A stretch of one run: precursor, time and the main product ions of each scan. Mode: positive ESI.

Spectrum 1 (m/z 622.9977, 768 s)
540.0065:100 558.0154:62 475.9947:41 413.9771:28 477.9823:24 351.9571:24 541.0117:21 415.9714:21 620.3631:21 393.9781:20 455.9985:18 277.1358:13 333.9481:12 560.5188:12 349.9730:11 602.0278:11 125.9892:10 247.9411:10

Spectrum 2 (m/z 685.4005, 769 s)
359.0266:100 683.4504:73 123.0427:63 615.5809:61 497.2646:54 235.0967:51 137.0152:44 281.0656:43 181.0874:43 225.0449:41 683.5234:39 243.0533:39 133.0861:38 419.3060:38 363.1714:38 269.1356:37 254.1126:34 223.0585:34

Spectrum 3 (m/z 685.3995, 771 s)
225.0395:100 223.0991:95 267.1223:89 625.4942:82 495.2612:67 497.2763:67 435.3153:64 683.4496:64 281.1752:63 569.1080:61 223.0625:60 205.1551:59 653.5237:59 683.6129:59 195.0943:59 311.1292:59 271.1066:57 309.3200:57

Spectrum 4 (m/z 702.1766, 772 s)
355.0693:100 299.0613:57 223.0628:55 359.0284:50 371.1006:30 356.0717:28 429.0873:24 285.0094:23 357.0686:19 225.0410:17 360.0301:14 301.0584:14 373.0862:12 281.0499:11 300.0602:11 361.0244:9 341.0199:9 303.0198:8

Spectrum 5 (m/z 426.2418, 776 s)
298.1634:100 362.2601:85 188.0352:55 409.2838:31 141.1286:29 295.1431:26 125.0933:26 237.1030:25 181.0798:24 210.1482:24 239.0792:24 410.2921:24 366.2910:23 209.0715:22 154.0037:22 291.2082:21 126.0254:21 124.0322:20

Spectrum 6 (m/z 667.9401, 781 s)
175.1346:100 217.0925:45 233.1837:41 195.0701:40 234.1794:40 237.1159:32 153.0878:32 249.1144:32 229.0546:31 622.0176:31 537.4941:28 147.0001:28 285.1282:28 349.1953:28 650.3985:27 409.2289:27 177.0848:26 437.2407:26

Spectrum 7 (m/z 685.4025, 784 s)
293.1438:100 207.1036:83 123.0778:80 219.0274:80 474.2656:80 552.3368:79 609.5471:79 659.4251:79 209.0760:77 240.1035:76 439.2349:75 226.0492:74 197.0725:73 255.1200:71 607.2841:71 131.0119:70 373.3291:70 333.2000:67

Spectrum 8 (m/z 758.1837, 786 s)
299.0585:100 359.0302:56 239.0954:47 429.0882:42 225.0433:37 415.0357:37 281.0501:32 300.0605:29 503.1068:28 355.0732:27 360.0296:27 167.0551:25 149.0456:21 240.0928:15 373.0844:14 356.0706:13 504.1072:13 505.1055:12

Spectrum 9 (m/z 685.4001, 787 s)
682.2740:100 297.1328:90 591.3642:85 181.0782:82 163.1581:79 683.2704:79 497.2758:76 168.0628:72 429.0760:72 207.0586:70 221.0807:70 359.0311:65 331.1208:63 165.0520:60 113.0586:60 627.4681:58 145.0825:58 329.3158:57

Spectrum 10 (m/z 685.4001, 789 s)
237.1043:100 225.0477:94 429.0916:72 193.0854:66 223.0957:64 110.0975:61 637.6016:61 269.1282:58 683.6210:53 163.0692:52 287.1495:52 300.0631:51 681.2747:49 683.3669:48 627.5490:48 515.4706:46 238.1158:45 265.1027:45

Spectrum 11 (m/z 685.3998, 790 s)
497.2771:100 237.1028:73 496.2652:67 347.1868:63 209.0968:63 401.1908:60 516.4978:60 318.2874:59 223.0524:59 279.9786:59 346.0180:59 359.0298:57 666.4568:57 427.2258:56 511.1518:56 629.4862:56 682.2737:55 511.2389:55

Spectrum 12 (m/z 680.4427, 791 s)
551.3275:100 495.2694:91 607.3928:83 663.4502:46 552.3326:36 608.3951:33 439.2073:31 664.4581:25 496.2686:20 553.3260:12 677.4077:10 497.2628:7 233.0420:6 559.5214:6 591.2743:5 363.1448:5 384.1501:5 262.1754:5

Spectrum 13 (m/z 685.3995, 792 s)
496.2716:100 552.3301:78 553.3279:51 608.3947:47 609.3957:41 497.2721:40 665.4568:38 439.1928:32 179.0628:31 498.2776:30 171.0984:28 683.5316:28 335.1855:27 359.0291:25 279.1296:24 293.1357:24 360.3391:23 355.0694:23

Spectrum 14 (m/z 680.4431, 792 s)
495.2664:100 551.3274:71 607.3907:63 663.4556:43 496.2722:32 439.2031:26 552.3314:23 608.3917:19 664.4585:13 497.2708:9 553.3397:6 665.4617:5 609.3987:4 440.2084:4

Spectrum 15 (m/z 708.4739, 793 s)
607.3885:100 551.3326:90 495.2676:82 663.4526:61 496.2678:46 608.3887:37 552.3299:26 664.4486:21 439.2024:17 462.3570:13 609.4000:13 227.1955:12 553.3263:9 665.4708:9 164.9990:9 232.0493:7 706.5433:7 650.4830:7

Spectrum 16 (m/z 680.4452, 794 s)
495.2654:100 551.3277:97 607.3898:64 663.4543:40 552.3328:32 496.2689:29 608.3933:26 439.2011:24 664.4564:19 609.3979:7 497.2763:6 440.2085:6 553.3367:5

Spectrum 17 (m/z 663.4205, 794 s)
495.2647:100 551.3289:52 607.3882:38 439.2031:31 496.2694:30 552.3307:18 383.1435:11 440.2044:8 608.3950:7 553.3342:7 661.4838:5

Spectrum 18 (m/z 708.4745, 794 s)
551.3277:100 607.3925:82 495.2653:76 663.4506:65 608.3938:45 664.4552:35 552.3312:34 496.2687:27 439.2080:14 705.5117:12 609.3929:9 650.4990:8 665.4610:7 440.1959:7 497.2670:7 553.3358:7 383.1404:6 248.1628:5

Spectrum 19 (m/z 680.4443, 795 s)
551.3275:100 495.2661:95 607.3896:69 663.4520:43 552.3315:35 496.2687:32 608.3947:31 439.2037:24 664.4557:18 440.2055:7 553.3342:6 665.4575:6 383.1426:6 609.4029:5 497.2764:4

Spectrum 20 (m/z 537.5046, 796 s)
282.2786:100 281.2960:18 299.3040:11 283.2787:10 310.3261:4

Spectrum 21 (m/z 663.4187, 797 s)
495.2643:100 551.3278:74 439.2058:39 607.3901:31 496.2704:28 552.3317:23 383.1386:17 608.3956:13 440.2091:9 497.2741:7 553.3332:7

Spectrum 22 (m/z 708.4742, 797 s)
607.3913:100 551.3279:95 495.2641:86 663.4532:84 608.3916:43 664.4619:29 552.3339:28 496.2781:23 439.2011:19 665.4553:13 609.3944:9 553.3417:8 687.4496:5 321.1373:4

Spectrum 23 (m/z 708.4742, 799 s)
551.3271:100 495.2654:86 607.3912:76 663.4547:74 496.2705:34 552.3329:31 664.4548:27 608.3940:25 439.2037:16 609.3959:7 495.2120:6 665.4493:6 553.3390:6 440.1992:6

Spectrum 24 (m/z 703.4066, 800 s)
685.4386:100 686.4336:23 355.0679:22 699.9686:19 299.0576:18 359.0231:16 699.4810:14 700.4667:12 687.4482:12 685.5037:11 701.4631:11 701.4198:9 356.0644:9 495.2677:8 551.3149:8 149.1264:8 357.0651:8 371.1099:8

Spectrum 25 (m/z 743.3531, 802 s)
685.4394:100 686.4410:39 237.1073:12 687.4219:11 167.0707:9 271.1098:8 267.1210:8 345.0092:8 239.0988:7 237.1474:7 364.8264:7 645.5220:7 249.1138:7 627.5551:7 391.2140:7 137.0575:7 194.0778:7 687.4778:6

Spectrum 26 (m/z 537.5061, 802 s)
282.2767:100 299.3067:34 283.2770:30 281.2966:27 165.0494:12 97.0632:10 237.1077:10 310.3080:9 311.3127:8 254.2514:8 293.1769:8 129.1059:7 123.0437:7 205.0791:7 197.0639:7 520.0596:7 501.3144:7 493.1688:7

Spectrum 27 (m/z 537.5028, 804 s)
282.2805:100 283.2849:30 281.2932:17 299.3067:15 255.2511:9 281.2562:9 122.0617:8 283.0349:8 310.3085:8 189.1671:7 237.1139:6 285.3149:6 197.0774:6 251.0874:6 278.2299:6 361.1313:6 285.0465:5 415.3432:5

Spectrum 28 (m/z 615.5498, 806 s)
559.5171:100 518.2861:48 336.2072:44 194.1314:40 123.0407:33 188.9730:30 332.1812:29 191.1052:28 123.1202:28 371.0734:28 613.3573:28 104.9860:26 555.4531:26 561.4152:25 217.1092:25 613.5269:25 159.0372:25 429.2850:25

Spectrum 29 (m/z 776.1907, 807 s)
355.0696:100 299.0601:57 359.0269:48 223.0632:32 356.0700:27 371.1001:26 285.0075:22 357.0654:20 429.0872:19 300.0610:16 360.0280:14 373.0812:13 281.0497:13 225.0420:13 167.0554:11 372.1026:9 430.0914:9 361.0271:9

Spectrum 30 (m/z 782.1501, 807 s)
357.0651:100 355.0663:63 356.0674:62 299.0615:47 360.0257:34 301.0596:31 361.0237:31 359.0294:31 358.0688:30 359.0573:27 431.0887:26 372.0976:25 285.0120:22 223.0626:21 373.1011:21 300.0663:19 287.0029:14 305.0214:13

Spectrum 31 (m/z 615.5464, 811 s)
559.5181:100 613.5447:30 237.1089:27 103.1226:26 613.4833:26 123.1126:25 427.1642:23 357.2981:23 165.1624:22 133.0788:22 219.0215:22 225.0417:22 341.1511:21 367.2142:21 123.0430:21 195.0966:20 355.0643:20 556.0784:20

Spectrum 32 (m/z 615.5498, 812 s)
109.1044:100 559.4634:95 260.0620:88 474.4414:80 196.0692:76 367.1887:76 381.1844:73 411.0188:68 559.5117:68 104.9189:67 267.1544:65 139.0726:62 251.1760:62 309.3079:62 613.4821:62 220.1463:61 137.0595:60 232.9909:60

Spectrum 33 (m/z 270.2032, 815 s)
225.1580:100 168.1005:47 226.1461:36 167.1184:32 140.1102:28 207.1465:24 169.0879:22 150.0917:11 126.0936:8 122.0951:7 179.1132:7 123.1015:6 141.0883:6 167.0713:5 208.1559:5 139.1270:5 227.1601:4 226.2470:4

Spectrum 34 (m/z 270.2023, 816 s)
225.1590:100 168.1019:68 226.1461:35 167.1180:26 140.1073:22 98.0626:13 207.1468:11 230.1362:11 224.1247:10 126.0916:6 208.1473:6 169.0921:5 112.0767:5 179.1144:4 227.1705:4

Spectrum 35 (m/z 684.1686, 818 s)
359.0276:100 239.0955:72 225.0445:68 429.0895:67 355.0680:59 341.0190:35 285.0080:27 167.0596:26 430.0909:26 418.9911:22 299.0689:17 221.0821:16 360.0302:16 361.0240:16 552.3268:15 149.0426:15 495.2640:14 431.0889:12

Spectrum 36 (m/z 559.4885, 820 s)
557.4584:100 557.4838:91 103.0198:47 337.1596:46 324.1674:41 231.0689:39 109.1019:38 418.3914:37 505.3069:37 193.0820:37 300.3413:36 355.1486:36 499.4387:35 236.0470:34 274.1013:34 510.7736:33 377.0846:31 139.0794:31

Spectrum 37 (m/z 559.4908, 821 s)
557.4725:100 124.0849:70 121.0404:68 303.2560:59 376.9640:57 198.0857:54 208.0964:53 217.1003:53 192.0716:51 411.1543:51 161.0993:50 132.9715:50 503.3077:50 167.0683:49 355.0732:49 204.0353:48 115.0177:47 221.1084:47

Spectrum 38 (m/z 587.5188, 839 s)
116.1079:100 585.5096:80 585.5549:80 197.0728:76 102.1232:74 223.1030:65 209.0664:64 221.1179:64 219.1194:64 261.0339:64 411.0084:62 470.3166:62 137.1021:61 251.0335:61 102.0778:60 322.3117:59 488.3704:59 585.4384:59

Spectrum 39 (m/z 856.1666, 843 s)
357.0710:100 356.0700:70 431.0883:62 355.0742:55 373.0900:54 361.0293:53 359.0298:47 300.0594:46 301.0662:43 371.0988:38 355.0447:34 223.0682:33 224.0682:31 299.0713:31 358.0638:28 302.0620:25 285.0082:24 359.0644:24

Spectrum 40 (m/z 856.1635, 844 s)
356.0723:100 301.0587:64 357.0709:62 355.0753:52 299.0621:51 361.0305:34 224.0606:31 358.0648:27 300.0667:27 372.1074:26 227.0129:24 287.0055:23 303.0707:23 223.0638:23 373.0975:22 285.0025:20 226.9508:20 259.0232:19

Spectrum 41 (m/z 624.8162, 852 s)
622.0289:100 226.9500:48 158.9627:23 216.9229:21 623.0300:19 540.0104:15 352.8933:8 218.9212:6 478.0025:4

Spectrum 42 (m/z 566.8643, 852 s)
226.9499:100 158.9642:60 282.2766:12 310.3085:9 362.9207:5

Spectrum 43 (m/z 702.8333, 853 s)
226.9510:100 158.9630:22 362.9270:20 430.9146:6 294.9377:6

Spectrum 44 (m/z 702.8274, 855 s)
226.9512:100 158.9646:21 362.9259:15 227.9546:4 430.9107:4

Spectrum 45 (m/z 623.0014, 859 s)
540.0048:100 477.9883:35 558.0178:34 393.9699:26 475.9927:20 541.0084:20 455.9920:18 413.9794:11 415.9758:10 351.9599:8 287.9488:8 309.9543:6 290.9280:6 331.9558:6 457.9843:6 289.9442:5 204.9741:5 394.9730:5

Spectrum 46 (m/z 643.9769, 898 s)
352.3388:100 192.0349:69 465.3544:67 598.7520:64 439.8568:62 477.9785:58 519.2960:58 595.7163:53 188.0341:53 163.0157:50 494.7924:49 516.7083:48 318.3397:47 512.8127:46 493.8640:44 611.9850:44 551.2719:44 432.7299:43

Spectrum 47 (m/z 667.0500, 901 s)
622.0344:100 540.0062:21 623.0341:20 622.9768:7 514.8710:7 354.8306:6 232.9321:6 315.3712:6 186.9526:5 414.9586:5 493.8496:5 561.4055:5 147.0113:5 427.7661:5 347.2328:5 432.8065:4 564.2394:4 393.9183:4

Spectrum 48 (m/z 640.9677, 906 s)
602.0297:100 622.0305:78 534.8124:69 541.9974:67 431.8820:51 322.9769:46 333.0026:46 440.7255:41 328.9889:40 556.8082:40 463.5515:37 571.2393:37 520.7983:36 417.8724:34 456.4591:33 536.8217:33 604.6831:33

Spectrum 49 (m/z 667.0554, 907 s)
622.0314:100 540.0093:19 623.0334:19 560.0179:6 533.2195:5 626.3406:5 602.0464:5 602.0062:5 381.7857:5 393.9834:5 497.9916:4 605.5593:4 323.2278:4 127.0469:4 539.8448:4 571.6815:4 183.1599:4

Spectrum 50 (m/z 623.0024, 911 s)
540.0074:100 477.9921:46 558.0164:34 393.9716:22 455.9893:22 475.9962:22 413.9763:19 415.9735:15 541.0119:12 331.9517:12 351.9596:10 457.9850:9 269.9351:7 478.9815:7 289.9396:7 395.9619:6 559.0225:6 287.9489:6

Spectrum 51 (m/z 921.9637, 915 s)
622.0078:100 536.3203:99 775.6378:72 428.7273:69 644.0101:69 595.6788:67 704.6277:66 297.2166:65 754.1199:65 778.5288:59 754.5884:58 140.0673:55 747.5698:55 829.9175:55 282.9455:54 826.7510:54 265.2289:54 715.2267:53

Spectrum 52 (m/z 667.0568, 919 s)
622.0238:100 621.9689:20 623.0333:18 540.0132:8 477.9870:7 624.0239:5 455.9672:4 621.9038:4 550.8401:4 423.8557:4

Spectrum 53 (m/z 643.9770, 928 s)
602.0214:100 603.0095:55 530.9276:34 561.7734:31 602.4015:28 220.9388:23 324.8817:23 303.8730:21 307.1127:21 574.7369:21 510.7689:20 641.5350:20 617.9832:19 428.7246:17 442.9776:17 492.7639:17 415.9869:17 452.9716:17

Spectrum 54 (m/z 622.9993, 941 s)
540.0051:100 477.9879:37 558.0156:35 393.9699:23 475.9938:21 455.9850:20 413.9776:15 331.9527:14 541.0109:13 415.9717:11 351.9600:9 457.9834:8 287.9471:6 289.9425:6 290.9266:5 353.9563:5 559.0217:5 395.9659:4

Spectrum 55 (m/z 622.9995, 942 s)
540.0054:100 477.9883:37 558.0164:31 475.9933:23 455.9872:20 393.9704:17 415.9713:16 413.9748:15 331.9520:11 541.0070:11 351.9608:9 289.9463:7 457.9805:5 333.9481:5 353.9553:5 395.9691:5 290.9263:5 478.9880:4

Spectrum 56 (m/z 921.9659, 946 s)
622.0309:100 108.0560:67 577.7385:36 794.6079:36 811.7715:36 790.0538:35 541.6165:35 633.2390:33 251.1217:33 788.6263:33 699.7501:32 601.6422:30 755.4267:30 644.0192:29 830.6445:29

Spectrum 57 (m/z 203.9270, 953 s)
149.9070:100 167.9201:85 185.9290:80 117.0758:38 186.9387:33 166.9474:31 165.9013:27 184.9539:25 128.9490:24 98.9920:21 170.9177:21 105.0700:20 168.9155:20 148.9604:19 116.9697:18 149.1037:18 150.9207:18 183.9318:17

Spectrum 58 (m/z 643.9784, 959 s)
602.0517:100 602.0098:94 582.0173:88 414.8401:78 491.7983:61 435.9780:60 325.0314:57 603.0276:57 415.7992:52 564.7864:52 444.1971:51 539.7268:51 328.8814:49 390.3705:49 439.0664:49 485.8488:47 156.0458:45 454.2683:41

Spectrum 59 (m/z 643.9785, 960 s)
602.0184:100 622.0398:85 637.9686:71 442.0139:64 565.6986:58 519.7756:55 416.8077:46 429.8921:45 517.7986:44 487.8019:43 335.1744:42 382.8027:42 453.7774:41 431.0954:40 483.8681:40 457.7095:40 542.6940:38 439.7567:37

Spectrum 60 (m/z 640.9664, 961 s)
602.0267:100 603.0239:41 501.2292:40 171.9572:31 347.0648:27 525.8041:25 486.0670:24 512.6663:24 622.6860:24 525.8772:24 583.6933:23 232.9190:23 623.0317:23 467.7762:22 472.7131:21 459.7073:21 416.4991:20 436.7931:20

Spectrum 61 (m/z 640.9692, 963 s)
602.0342:100 455.9675:23 159.0172:22 331.9330:18 380.1737:17 551.7849:16 603.0092:15 315.1474:15 276.9770:15 239.0518:14 566.7953:14 488.8527:13 538.0133:13

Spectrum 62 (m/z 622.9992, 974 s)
540.0062:100 477.9881:35 558.0148:33 475.9930:25 393.9698:23 455.9881:20 413.9763:18 415.9722:13 541.0097:12 331.9533:10 351.9602:8 457.9839:7 289.9432:7 291.9360:5 352.9442:5 395.9654:5 287.9479:5 353.9557:5

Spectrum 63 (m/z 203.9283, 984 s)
185.9248:100 184.9560:81 167.9188:74 186.9426:40 183.9284:34 169.9147:25 160.9063:24 166.9408:23 181.9528:22 142.0810:20 186.0482:18 174.9820:18 149.9082:18 175.9184:18 127.0043:17

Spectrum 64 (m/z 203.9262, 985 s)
185.9276:100 186.9297:56 167.9156:42 149.9054:25 130.9233:19 152.9677:15 148.9350:14 142.9656:14 186.1614:14 183.9157:14 134.9456:13 167.9466:13 174.9684:13 177.9066:12 102.0904:12 166.9426:11 168.9245:11 150.9161:11

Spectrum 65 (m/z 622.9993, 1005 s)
540.0052:100 477.9890:39 558.0157:33 393.9697:26 475.9936:20 455.9880:17 413.9783:14 415.9710:14 541.0098:12 331.9517:12 351.9594:8 289.9412:6 353.9551:6 457.9823:5 395.9685:5 125.9915:5 329.9579:4 478.9843:4

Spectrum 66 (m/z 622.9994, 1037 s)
540.0059:100 477.9895:36 558.0167:31 475.9938:22 393.9697:22 413.9770:15 455.9875:15 541.0073:12 415.9706:12 331.9537:10 289.9422:8 457.9833:7 351.9612:7 478.9849:5 353.9532:5 309.9525:4 395.9647:4 329.9583:4

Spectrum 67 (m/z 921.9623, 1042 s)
175.0352:100 633.6927:92 734.7354:91 302.1375:86

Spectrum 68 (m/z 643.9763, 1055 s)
602.0340:100 622.0230:48 572.7708:42 489.7247:40 384.9293:38 406.0389:37 202.0469:35 443.7516:31 603.0302:31 507.9037:31

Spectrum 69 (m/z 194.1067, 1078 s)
135.0437:100 107.0490:59 136.0479:12 108.0548:5

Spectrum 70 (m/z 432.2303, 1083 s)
137.0700:100 387.1938:23 249.1569:22 138.0708:16 221.1639:15 388.1921:11 182.1268:10 260.0911:9 389.1914:8 222.1478:8 369.1848:7 186.0630:7 138.0517:7 312.8953:7 112.0830:6 183.1104:6 127.0764:6 125.0707:6

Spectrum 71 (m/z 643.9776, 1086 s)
290.0180:100 324.8813:98 610.6466:84 602.0194:80 429.1457:79 300.9302:73 244.9181:67 425.9946:67 203.0682:65 420.9319:59 206.0707:58 214.0423:58 242.0163:58 437.7297:57 441.7615:57 345.0267:56 567.1938:56 452.1834:54

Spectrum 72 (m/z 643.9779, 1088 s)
498.3619:100 602.0316:93 163.0726:87 457.3547:87 302.1164:86 254.8940:84 462.9546:83 159.0193:80 175.0301:79 334.2066:79 433.6866:78 566.9734:75 257.0080:71 186.0277:69 468.8170:69 441.0450:68 213.0033:67 279.9728:66

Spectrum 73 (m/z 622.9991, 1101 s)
540.0056:100 477.9877:41 558.0163:29 475.9935:24 393.9704:23 455.9880:21 415.9721:15 331.9525:14 413.9766:14 541.0088:10 351.9601:8 289.9406:8 457.9834:6 353.9583:6 291.9400:5 395.9682:5 287.9450:5 333.9507:5

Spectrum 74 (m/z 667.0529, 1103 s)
622.0312:100 623.0343:12 539.9953:10 123.0406:5 419.3451:5

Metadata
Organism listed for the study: Colostethus panamansis
Mass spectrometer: maXis
Extract: ethyl acetate
Setting: ventral skin
Medium: R2A broth
Study: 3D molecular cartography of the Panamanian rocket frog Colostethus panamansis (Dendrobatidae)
